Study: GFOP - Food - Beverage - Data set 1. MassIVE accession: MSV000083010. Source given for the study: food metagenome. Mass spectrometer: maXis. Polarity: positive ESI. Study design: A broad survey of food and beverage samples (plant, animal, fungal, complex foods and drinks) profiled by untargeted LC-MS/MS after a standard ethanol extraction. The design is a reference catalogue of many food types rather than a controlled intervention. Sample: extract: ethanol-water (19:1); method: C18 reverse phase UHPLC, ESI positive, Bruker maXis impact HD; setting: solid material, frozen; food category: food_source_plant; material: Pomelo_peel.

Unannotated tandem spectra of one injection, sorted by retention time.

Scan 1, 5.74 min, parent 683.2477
<mzs>225.013 303.116 313.105 314.110 315.114 393.132 394.125 395.142</mzs>
<intensities>57 77 999 149 45 172 38 68</intensities>

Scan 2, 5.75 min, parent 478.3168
<mzs>121.065 135.117 154.050 155.055 180.066 210.075 228.086 229.090 259.113 356.208</mzs>
<intensities>30 21 395 26 34 131 999 115 32 29</intensities>

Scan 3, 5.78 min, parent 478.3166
<mzs>138.091 154.049 155.053 164.071 180.066 210.076 228.086 229.089 230.093 432.274</mzs>
<intensities>19 319 23 16 32 116 999 120 15 25</intensities>

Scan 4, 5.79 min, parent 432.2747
<mzs>138.054 138.092 154.049 155.052 164.070 180.065 192.065 210.075 228.086 229.090</mzs>
<intensities>32 28 547 38 36 63 29 162 999 91</intensities>

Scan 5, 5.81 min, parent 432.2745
<mzs>138.055 138.091 154.050 155.053 164.071 180.065 192.065 210.076 228.086 229.089</mzs>
<intensities>35 35 597 48 40 65 25 174 999 102</intensities>

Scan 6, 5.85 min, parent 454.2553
<mzs>127.037 135.117 168.064 175.110 190.047 203.106 221.118 250.068 251.074 454.259</mzs>
<intensities>80 447 87 103 188 405 146 999 92 120</intensities>

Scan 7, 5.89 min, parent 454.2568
<mzs>135.115 147.045 168.063 190.046 203.103 221.118 250.068 251.070 394.240 454.255</mzs>
<intensities>65 35 105 235 75 44 999 102 41 133</intensities>

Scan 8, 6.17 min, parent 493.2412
<mzs>213.037 273.130 274.133 307.109 379.171 493.240</mzs>
<intensities>35 999 141 56 60 407</intensities>

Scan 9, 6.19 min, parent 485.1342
<mzs>135.116 148.997 175.110 215.043 216.051 224.007 225.015 283.106 284.112 485.133</mzs>
<intensities>130 999 117 113 81 214 211 730 235 306</intensities>

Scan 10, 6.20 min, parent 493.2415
<mzs>147.046 271.117 273.130 274.133 307.114 379.172 493.241</mzs>
<intensities>35 38 999 100 38 81 510</intensities>

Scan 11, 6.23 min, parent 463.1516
<mzs>93.071 98.985 107.086 127.016 135.117 136.121 153.030 181.062 203.034 204.038</mzs>
<intensities>175 120 248 158 677 55 59 146 999 162</intensities>

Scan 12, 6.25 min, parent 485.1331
<mzs>135.117 148.997 175.110 215.045 224.008 225.015 283.107 284.113 359.122 485.131</mzs>
<intensities>192 999 134 109 419 475 579 111 202 402</intensities>

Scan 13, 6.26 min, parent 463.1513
<mzs>93.071 98.985 105.072 107.086 108.088 127.014 135.117 181.064 203.033 204.037</mzs>
<intensities>109 183 42 154 45 81 298 55 999 136</intensities>

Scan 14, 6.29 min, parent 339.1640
<mzs>93.071 107.086 135.117 159.044 187.038 203.034 215.033 216.036 281.082 337.144</mzs>
<intensities>100 313 113 147 225 452 999 147 77 176</intensities>

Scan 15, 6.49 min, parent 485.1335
<mzs>135.116 148.997 203.106 215.044 216.050 248.041 283.107 284.114 377.136 485.134</mzs>
<intensities>175 999 136 212 119 240 170 265 101 276</intensities>

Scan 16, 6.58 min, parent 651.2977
<mzs>323.073 325.070 369.187 377.128 381.110 383.111 431.189 432.192 452.181 651.302</mzs>
<intensities>115 88 49 53 88 46 999 220 46 344</intensities>

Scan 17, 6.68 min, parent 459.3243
<mzs>241.156 242.162 243.164 259.168 260.169 313.148</mzs>
<intensities>999 213 56 277 62 52</intensities>

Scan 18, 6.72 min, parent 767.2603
<mzs>203.035 224.007 225.016 377.136 378.140 379.143 411.113 413.112 414.114 415.110</mzs>
<intensities>27 59 84 999 209 27 24 168 44 70</intensities>

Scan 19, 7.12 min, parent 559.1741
<mzs>283.098 299.069 559.172</mzs>
<intensities>42 67 999</intensities>

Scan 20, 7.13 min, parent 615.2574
<mzs>273.108 283.096 301.104 302.108 303.111 337.141 386.175 453.225 454.230 615.257</mzs>
<intensities>110 53 999 179 38 112 40 107 88 818</intensities>

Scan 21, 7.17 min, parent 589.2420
<mzs>189.055 243.103 261.115 262.120 280.085 283.094 284.098 329.136 330.138 589.241</mzs>
<intensities>54 23 18 16 15 582 113 999 193 646</intensities>

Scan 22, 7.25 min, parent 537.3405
<mzs>131.049 187.039 189.054 190.058 243.101 244.106 261.111 262.113 283.096 537.341</mzs>
<intensities>37 45 999 92 422 57 265 45 50 325</intensities>

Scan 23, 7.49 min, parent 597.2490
<mzs>212.045 244.034 265.084 266.090 281.079 283.094 435.214 436.220 437.215 597.246</mzs>
<intensities>181 140 81 122 72 157 825 243 45 999</intensities>

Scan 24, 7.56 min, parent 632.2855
<mzs>135.116 153.127 154.132 189.055 203.033 243.101 265.083 266.093 283.094 435.213</mzs>
<intensities>46 189 39 49 94 165 49 54 105 999</intensities>

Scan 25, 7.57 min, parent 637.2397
<mzs>212.042 244.035 265.082 266.088 281.079 283.095 435.214 436.218 437.219 637.241</mzs>
<intensities>52 75 50 40 39 188 999 257 51 222</intensities>

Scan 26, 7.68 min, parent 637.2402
<mzs>196.012 240.003 251.068 267.099 283.093 435.214 484.113 485.118 486.120 637.242</mzs>
<intensities>106 163 120 199 226 137 999 460 89 326</intensities>

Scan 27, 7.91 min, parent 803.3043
<mzs>283.094 284.097 543.200 544.203 545.206 803.303</mzs>
<intensities>147 40 595 178 62 999</intensities>

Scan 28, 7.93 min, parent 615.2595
<mzs>135.117 153.126 189.054 190.060 203.034 204.038 215.033 243.101 244.106 261.109</mzs>
<intensities>290 593 430 138 999 222 105 871 102 153</intensities>

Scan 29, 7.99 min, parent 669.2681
<mzs>287.125 288.128 315.120 316.125 377.135 378.139 467.239 468.248 469.253 669.268</mzs>
<intensities>458 115 999 188 181 55 181 242 71 695</intensities>

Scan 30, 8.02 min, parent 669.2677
<mzs>287.125 288.129 315.120 316.124 377.135 378.137 400.185 467.238 468.247 669.266</mzs>
<intensities>461 68 999 153 200 51 63 172 196 435</intensities>

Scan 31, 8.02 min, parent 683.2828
<mzs>214.024 240.003 283.094 284.098 329.136 423.177 484.113 485.118 486.122 683.283</mzs>
<intensities>61 244 977 174 79 67 679 358 81 999</intensities>

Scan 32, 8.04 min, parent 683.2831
<mzs>240.003 283.093 284.098 329.134 423.177 481.254 484.113 485.120 486.120 683.282</mzs>
<intensities>231 839 162 101 75 49 621 312 65 999</intensities>

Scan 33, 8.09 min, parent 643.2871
<mzs>283.093 301.143 329.136 330.140 331.140 337.142 481.256 482.257 643.286</mzs>
<intensities>88 125 999 237 46 102 171 52 762</intensities>

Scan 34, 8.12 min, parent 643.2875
<mzs>283.093 301.142 303.153 329.136 330.139 331.146 337.144 481.257 482.260 643.288</mzs>
<intensities>92 102 22 999 208 25 40 159 55 744</intensities>

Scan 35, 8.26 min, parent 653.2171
<mzs>184.012 185.018 299.071 327.232 451.191 452.198 489.261 490.264 651.293 653.213</mzs>
<intensities>84 101 121 174 91 218 547 201 999 345</intensities>

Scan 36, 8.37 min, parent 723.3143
<mzs>214.023 240.003 337.140 338.148 377.138 409.163 538.160 539.166 540.171 723.314</mzs>
<intensities>32 107 115 34 34 96 999 569 139 984</intensities>

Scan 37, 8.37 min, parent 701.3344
<mzs>109.104 135.117 153.127 154.131 163.039 203.033 204.037 215.035 337.143 577.517</mzs>
<intensities>49 414 700 64 332 999 199 142 45 51</intensities>

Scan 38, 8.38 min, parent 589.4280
<mzs>587.551 589.428</mzs>
<intensities>272 999</intensities>

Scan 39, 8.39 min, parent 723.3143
<mzs>203.033 240.005 337.137 369.170 377.135 409.162 538.160 539.164 540.167 723.313</mzs>
<intensities>81 138 125 151 195 96 959 581 174 999</intensities>

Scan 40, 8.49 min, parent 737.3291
<mzs>196.010 203.027 239.998 321.144 377.137 538.161 539.166 540.169 735.522 737.327</mzs>
<intensities>42 42 107 47 117 999 440 124 238 267</intensities>

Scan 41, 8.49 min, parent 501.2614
<mzs>283.093 284.101 501.261</mzs>
<intensities>999 309 260</intensities>

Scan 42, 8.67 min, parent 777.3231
<mzs>224.005 225.016 240.000 377.136 378.139 575.302 578.155 579.161 580.159 777.324</mzs>
<intensities>140 288 112 726 182 219 999 496 128 776</intensities>

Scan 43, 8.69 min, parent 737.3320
<mzs>240.003 337.140 377.136 383.180 423.177 538.159 539.166 540.169 735.525 737.329</mzs>
<intensities>135 158 69 50 124 928 564 181 53 999</intensities>

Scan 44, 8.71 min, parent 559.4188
<mzs>309.283 559.419</mzs>
<intensities>55 999</intensities>

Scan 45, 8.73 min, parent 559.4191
<mzs>163.044 559.417</mzs>
<intensities>47 999</intensities>

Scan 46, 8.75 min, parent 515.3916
<mzs>309.276 515.392</mzs>
<intensities>39 999</intensities>

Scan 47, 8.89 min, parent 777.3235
<mzs>377.135 378.139 423.175 575.297 576.307 577.311 578.155 579.161 580.168 777.322</mzs>
<intensities>404 150 274 193 419 143 810 554 119 999</intensities>

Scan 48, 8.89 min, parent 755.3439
<mzs>107.087 135.115 153.127 184.071 203.034 204.035 215.034 337.142 557.179 752.512</mzs>
<intensities>62 228 412 113 999 140 150 62 41 43</intensities>

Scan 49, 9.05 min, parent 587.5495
<mzs>558.022 587.550</mzs>
<intensities>36 999</intensities>

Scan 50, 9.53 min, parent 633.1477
<mzs>223.062 225.057 285.010 286.012 287.008 355.069 356.068 357.071 361.031 633.150</mzs>
<intensities>49 76 48 50 56 109 55 124 58 999</intensities>

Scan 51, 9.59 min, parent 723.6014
<mzs>723.602</mzs>
<intensities>999</intensities>

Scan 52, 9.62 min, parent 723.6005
<mzs>148.997 575.502 577.515 597.482 601.519 625.497 721.480 723.602</mzs>
<intensities>125 71 66 130 64 46 66 999</intensities>

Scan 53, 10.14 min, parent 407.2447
<mzs>95.086 121.102 158.997 177.007 317.178 318.182 335.189 335.258 336.191 337.195</mzs>
<intensities>39 42 36 46 850 166 999 49 175 35</intensities>

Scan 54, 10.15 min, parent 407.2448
<mzs>97.030 98.976 135.118 141.054 317.179 318.182 335.190 335.263 336.192 353.198</mzs>
<intensities>62 67 65 68 865 167 999 70 227 68</intensities>

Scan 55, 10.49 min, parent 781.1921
<mzs>184.073 223.060 299.061 355.068 356.064 357.068 359.028 360.031 361.024 781.189</mzs>
<intensities>283 83 79 96 82 92 67 59 60 999</intensities>

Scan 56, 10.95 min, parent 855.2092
<mzs>223.062 224.060 285.009 299.061 355.068 356.070 357.066 359.027 371.103 855.204</mzs>
<intensities>116 94 107 180 193 183 224 99 134 999</intensities>

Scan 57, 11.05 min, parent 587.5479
<mzs>558.017 587.551</mzs>
<intensities>102 999</intensities>

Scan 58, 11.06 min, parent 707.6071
<mzs>578.521 705.593 707.607</mzs>
<intensities>7 10 999</intensities>

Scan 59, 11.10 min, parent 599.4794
<mzs>599.477</mzs>
<intensities>999</intensities>

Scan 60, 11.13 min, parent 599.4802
<mzs>599.479</mzs>
<intensities>999</intensities>
